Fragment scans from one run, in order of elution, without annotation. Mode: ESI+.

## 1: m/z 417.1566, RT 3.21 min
over 50%: [417.1561]
10 to 50%: [98.0967,182.1539]
up to 10%: [114.0907,167.0697,181.0495,209.1645,236.2883]

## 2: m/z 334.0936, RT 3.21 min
over 50%: [85.0512,145.0539]
10 to 50%: [58.0405,61.0111,103.0327,117.0229,190.0470]
up to 10%: [95.0856]

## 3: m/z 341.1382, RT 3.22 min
over 50%: [135.0440,341.1382]
10 to 50%: [149.0596]
up to 10%: [114.0917,123.0440,131.0490,133.0646,134.0360,136.0513,137.0595,145.0648,161.0592,173.0596,175.0747,187.0749,326.1147]

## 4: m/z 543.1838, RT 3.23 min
over 50%: [543.1835]
up to 10%: [85.0629,95.0871,135.0432,227.2093]

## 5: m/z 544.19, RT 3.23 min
over 50%: [223.0384,544.1855]
10 to 50%: [135.0438,187.0753,205.0284]
up to 10%: [88.9353,89.0827,114.0913,124.1477,148.9607,201.0916]

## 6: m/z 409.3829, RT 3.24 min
over 50%: [95.0858,109.1016,137.1325]
10 to 50%: [69.0704,81.0703,107.0856,121.1013,123.1167,135.1170,149.1326,231.2108,259.2440,271.2427]
up to 10%: [57.0705,67.0548,83.0861,93.0702,99.0446,111.1169,119.0856,133.1011,147.1168,161.1311,163.1481,175.1483,177.1632,189.1645,191.1794,201.1638,203.1790,205.1940,215.1793,217.1947,245.2260,257.2263]

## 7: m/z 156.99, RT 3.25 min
over 50%: [106.9921,115.9641,125.0025]
10 to 50%: [74.9380,78.9974,97.0079,133.9745]
up to 10%: [53.9397,72.9376,92.9483,110.0714,113.9638,114.9665,126.9553,133.9500,144.9657,151.9605]

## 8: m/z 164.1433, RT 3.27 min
over 50%: [164.1430]
10 to 50%: [72.9376,113.9637,131.9741]
up to 10%: [55.9351,81.0704,84.9600,90.9479,93.0699,95.0491,95.0858,100.0245,105.9347,107.0854,107.9506,117.0698,119.0856,120.1021,121.1008,123.9543,137.0106,140.9718,145.0647]

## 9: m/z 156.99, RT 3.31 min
over 50%: [106.9921,115.9641,125.0024]
10 to 50%: [74.9380,78.9974,97.0078,126.9554,133.9744]
up to 10%: [53.9397,72.9376,73.9379,90.9479,92.9483,110.0715,113.9638,114.9658,133.9501,144.9658]

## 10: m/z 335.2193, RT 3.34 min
over 50%: [335.2183]
10 to 50%: [317.2078]
up to 10%: [54.9195,73.9188,80.0441,95.0856,103.9294,115.0594,277.1762,279.2715,317.1743]

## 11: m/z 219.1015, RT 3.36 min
over 50%: [189.0909,219.1015]
10 to 50%: [129.0700,131.0856,134.9559,141.0698,150.9510,152.9668,157.0647,158.0723,159.0795,169.0644,174.0676,175.0740,186.0675,190.0945,192.9617,201.0910]
up to 10%: [67.0548,81.0705,84.9605,133.1007,137.0594,145.1013,155.1767,159.1167,160.0520,161.1330,163.0747,168.9615,170.0715,173.1325,191.1061,201.1638,202.0935,213.9207]

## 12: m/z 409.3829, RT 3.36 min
over 50%: [81.0703,95.0857,109.1014]
10 to 50%: [107.0858,121.1011,123.1169,135.1165,137.1322,149.1323,163.1482]
up to 10%: [57.0706,67.0548,69.0705,83.0857,97.1013,105.0696,114.0914,133.1010,147.1168,161.1326,175.1477,188.0430,191.1806,203.1791,231.2103,271.2415,388.1919]

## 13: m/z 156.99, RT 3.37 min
over 50%: [106.9921,115.9641,125.0025]
10 to 50%: [74.9380,78.9974,97.0079,133.9745]
up to 10%: [53.9397,72.9377,73.9382,92.9483,110.0713,113.9638,114.9658,126.9553,133.9501,144.9659,151.9605]

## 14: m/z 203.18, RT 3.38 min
over 50%: [147.1166,203.1792]
10 to 50%: [81.0703,84.9601,91.0544,93.0703,95.0857,105.0699,107.0855,109.1011,119.0857,121.1013,133.1012,161.1322,175.1477]
up to 10%: [61.0110,67.0548,69.0704,83.0857,86.9042,99.0105,102.9704,109.0946,123.1167,135.1169,145.1013,148.1204,159.1166,162.9734,180.9836]

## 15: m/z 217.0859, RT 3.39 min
over 50%: [157.0647,187.0751]
10 to 50%: [129.0697,131.0854,141.0697,159.0803,169.0644,199.0752,217.0857]
up to 10%: [133.1014,155.0700,157.0107,157.1007,158.0682,161.0966,173.0593,175.1483,188.0789,189.0915,199.1482,200.0788]

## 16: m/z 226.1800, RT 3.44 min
over 50%: [81.0703,83.0859,95.0858,97.1014,180.1743]
10 to 50%: [55.0549,57.0705,67.0548,69.0704,71.0860,79.0545,86.0604,93.0702,97.0651,100.0759,107.0856,109.1013,110.0963,111.0807,114.0914,121.1011,124.1119,131.0856,138.1275,163.1479,173.1323,181.1586,226.1797]
up to 10%: [71.0496,85.0651,123.1168,125.0961,135.1168,164.1513,198.1854,220.9059]

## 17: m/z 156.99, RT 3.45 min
over 50%: [106.9921,115.9641,125.0024]
10 to 50%: [74.9380,78.9974,92.9484,97.0078,133.9744]
up to 10%: [53.9397,72.9375,110.0714,113.9637,114.9668,126.9554,133.9500,144.9662]

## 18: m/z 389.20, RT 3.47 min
over 50%: [175.0750]
10 to 50%: [161.0954,175.1116,176.0827,181.0857,192.0780,195.1014,203.1062,207.1010]
up to 10%: [117.0702,121.0641,128.8850,145.0647,151.0744,154.0636,162.0667,163.0755,171.0800,177.0903,188.0830,196.1039,209.1166,295.0905,309.0573,311.1254,325.1453]

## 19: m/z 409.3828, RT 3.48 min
over 50%: [81.0702,95.0857,109.1013,137.1324]
10 to 50%: [83.0862,107.0857,121.1013,123.1168,135.1169,149.1321,163.1476]
up to 10%: [59.9059,67.0544,69.0702,93.0702,111.1171,147.1161,161.1334,189.1644,191.1789,201.1624,330.9506,397.0913]

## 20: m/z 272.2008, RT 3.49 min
over 50%: [79.0546,107.0856,165.1144]
10 to 50%: [67.0546,71.0734,72.0813,91.0545,93.0701,94.0415,95.0494,105.0702,117.0699,131.0855,133.1008,145.1008,272.2005]
up to 10%: [55.0547,66.0470,69.0702,81.0703,95.0857,104.0413,119.0856,124.1119,143.0857,157.1006,166.1180,170.1177,173.1322,175.1480,192.9104,219.0522]

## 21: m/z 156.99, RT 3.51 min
over 50%: [106.9921,115.9641,125.0024]
10 to 50%: [74.9380,78.9974,97.0078,133.9744]
up to 10%: [53.9397,72.9376,92.9484,110.0714,113.9638,114.9658,126.9553,133.9500,144.9656,151.9601]

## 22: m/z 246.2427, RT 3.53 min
over 50%: [246.2423]
10 to 50%: [88.0760,106.0864,228.2317]
up to 10%: [57.0705,62.0115,70.0655,71.0861,79.9754,85.1013,102.0915,137.0273,223.9210]

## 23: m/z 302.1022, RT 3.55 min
over 50%: [287.0781,302.1017]
10 to 50%: [269.0680]
up to 10%: [286.0709,288.0812]

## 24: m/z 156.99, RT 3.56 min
over 50%: [106.9921,115.9641,125.0024]
10 to 50%: [74.9380,78.9975,97.0078,133.9744]
up to 10%: [53.9397,63.9660,72.9376,92.9484,110.0714,113.9638,114.9655,126.9554,133.9500,144.9656]

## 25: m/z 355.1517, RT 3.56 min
over 50%: [185.0204,355.1503]
10 to 50%: [193.1199]
up to 10%: [160.9875,194.1277,258.8641,308.8989,312.9410,337.1373]

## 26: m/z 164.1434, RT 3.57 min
over 50%: [113.9638,164.1430]
10 to 50%: [72.9375,131.9741]
up to 10%: [55.9350,81.0704,84.9599,90.9480,93.0701,100.0244,102.0915,105.9346,107.0492,107.0852,118.9426,119.0494,119.0855,123.0803,123.9546,135.9446,140.9720,153.9564]

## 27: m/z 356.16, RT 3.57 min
over 50%: [185.0206]
10 to 50%: [186.0238,193.1200,194.1266]
up to 10%: [52.9165,73.0594,93.0699,98.0970,195.1312,224.7812,352.9074]

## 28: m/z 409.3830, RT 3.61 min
over 50%: [81.0703,95.0858,109.1012,137.1326]
10 to 50%: [69.0704,107.0858,121.1012,123.1166,135.1168,149.1325,163.1483]
up to 10%: [67.0546,83.0859,93.0702,111.1171,119.0860,133.1010,136.9113,147.1166,172.1329,175.1472,189.1648,217.1949]

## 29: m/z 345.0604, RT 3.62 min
over 50%: [313.0336,330.0364,345.0598]
10 to 50%: [314.0378,315.0135]
up to 10%: [64.9010,285.0385,286.0102,301.0337,312.0262,329.0285,331.0405]

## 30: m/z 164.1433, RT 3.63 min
over 50%: [164.1429]
10 to 50%: [72.9376,113.9638,131.9742]
up to 10%: [55.9352,63.9639,63.9674,81.0701,84.9598,90.9480,95.0495,95.0860,100.0242,105.9347,107.0854,107.9503,119.0857,123.9544,135.9447,140.9722]

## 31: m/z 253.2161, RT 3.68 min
over 50%: [69.0704,81.0703,83.0858,95.0857,97.1014,121.1012]
10 to 50%: [55.0549,57.0705,67.0548,71.0495,79.0545,85.0653,91.0545,93.0701,97.0649,105.0701,107.0857,109.1013,111.0804,111.1171,119.0855,123.1169,125.0959,133.1009,135.1165,147.1165,161.1319,217.1944]
up to 10%: [99.0805,137.1319,139.1115,149.1319,151.1113,151.1478,175.1474,235.2048]

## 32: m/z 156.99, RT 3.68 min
over 50%: [106.9921,115.9641,125.0025]
10 to 50%: [74.9380,78.9974,97.0078,133.9745]
up to 10%: [53.9397,72.9377,92.9484,110.0714,113.9639,114.9657,126.9553,133.9500,144.9659,151.9607]

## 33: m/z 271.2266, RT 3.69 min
over 50%: [69.0704,81.0704,83.0860,95.0858,97.1014]
10 to 50%: [55.0549,67.0547,93.0702,97.0650,107.0857,109.1013,111.1168,119.0856,121.1012,123.1169,133.1010,135.1170,147.1167,161.1318,217.1952]
up to 10%: [57.0705,76.0893,83.0496,91.0546,99.0810,105.0702,126.8934,149.1332,153.1266,170.1158]

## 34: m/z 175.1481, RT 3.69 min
over 50%: [119.0856,133.1011,175.1480]
10 to 50%: [69.0704,81.0703,95.0859,105.0701,107.0857,147.1167]
up to 10%: [55.0548,67.0547,83.0860,91.0545,93.0703,106.9922,120.0891,125.0027,131.0852,133.9289,134.1044,134.9548,151.9398,152.9650,160.1244,166.0290,173.1321]

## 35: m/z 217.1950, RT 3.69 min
over 50%: [119.0856,121.1012,133.1011,135.1166,147.1167,161.1323,217.1950]
10 to 50%: [55.0549,57.0705,67.0548,69.0704,79.0547,81.0703,91.0547,93.0702,95.0859,97.1015,105.0702,107.0857,109.1015,123.1167,149.1327,157.0108,159.1166,175.1480,187.0750]
up to 10%: [83.0860,129.0701,131.0855,145.1012,155.0708,157.0641,161.0957,162.1357,189.1642,199.0751]

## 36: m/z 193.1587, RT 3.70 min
over 50%: [81.0703,93.0703,135.1168]
10 to 50%: [67.0549,69.0704,95.0858,105.0702,107.0859,107.9603,109.0652,109.1014,119.0860,123.1170,133.1014,135.0441,175.1481,193.1586]
up to 10%: [56.9655,71.0495,79.0547,81.0339,83.0861,85.0655,91.0546,116.9296,121.1013,123.0807,133.0652,136.1195,137.0960,137.1333,147.1166,149.1323,151.1111,151.1474,171.0332]

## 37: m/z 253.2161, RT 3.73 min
over 50%: [69.0704,81.0703,83.0859,95.0858,97.1014]
10 to 50%: [55.0549,57.0705,67.0548,79.0547,93.0702,97.0650,107.0857,109.1013,111.1173,119.0855,121.1011,123.1170,133.1009,135.1167,147.1161,161.1323,217.1945]
up to 10%: [71.0496,85.0652,85.1017,91.0546,99.0806,105.0702,111.0806,125.0961,137.0956,137.1322,139.1116,149.1326,175.1476,193.1950]

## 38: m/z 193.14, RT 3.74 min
over 50%: [119.0492]
10 to 50%: [120.0525,193.1416]
up to 10%: [72.0449,100.0760]

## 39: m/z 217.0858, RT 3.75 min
over 50%: [157.0647,187.0752,217.0856]
10 to 50%: [129.0698,131.0854,141.0698,157.0110,159.0803,169.0646,199.0751]
up to 10%: [64.9915,64.9951,67.0547,91.0544,95.0857,105.0700,109.1015,119.0856,121.1012,131.0494,133.1011,135.1165,147.1169,155.0705,158.0674,159.1163,161.1324,173.0594,186.0673,188.0783,189.0907,196.9327,199.1478,200.0794]

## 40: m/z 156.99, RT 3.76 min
over 50%: [106.9922,115.9642,125.0025]
10 to 50%: [74.9381,78.9975,92.9484,97.0079,133.9745]
up to 10%: [53.9398,72.9376,73.9382,110.0715,113.9639,114.9666,126.9554,133.9500,144.9655]

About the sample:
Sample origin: Euphorbiaceae
Acquired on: Q-Exactive Plus
Study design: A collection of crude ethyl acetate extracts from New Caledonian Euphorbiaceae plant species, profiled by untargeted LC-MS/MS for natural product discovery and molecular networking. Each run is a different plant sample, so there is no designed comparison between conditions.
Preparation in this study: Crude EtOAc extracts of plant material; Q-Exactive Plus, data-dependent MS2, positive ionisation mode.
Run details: extract: ethyl acetate; material: plant crude extract; setting: New Caledonia; method: Q-Exactive Plus, ddMS2, positive mode
Title: New Caledonian Euphorbiaceae part1
Tags: euphorbiaceae, new-caledonia
MassIVE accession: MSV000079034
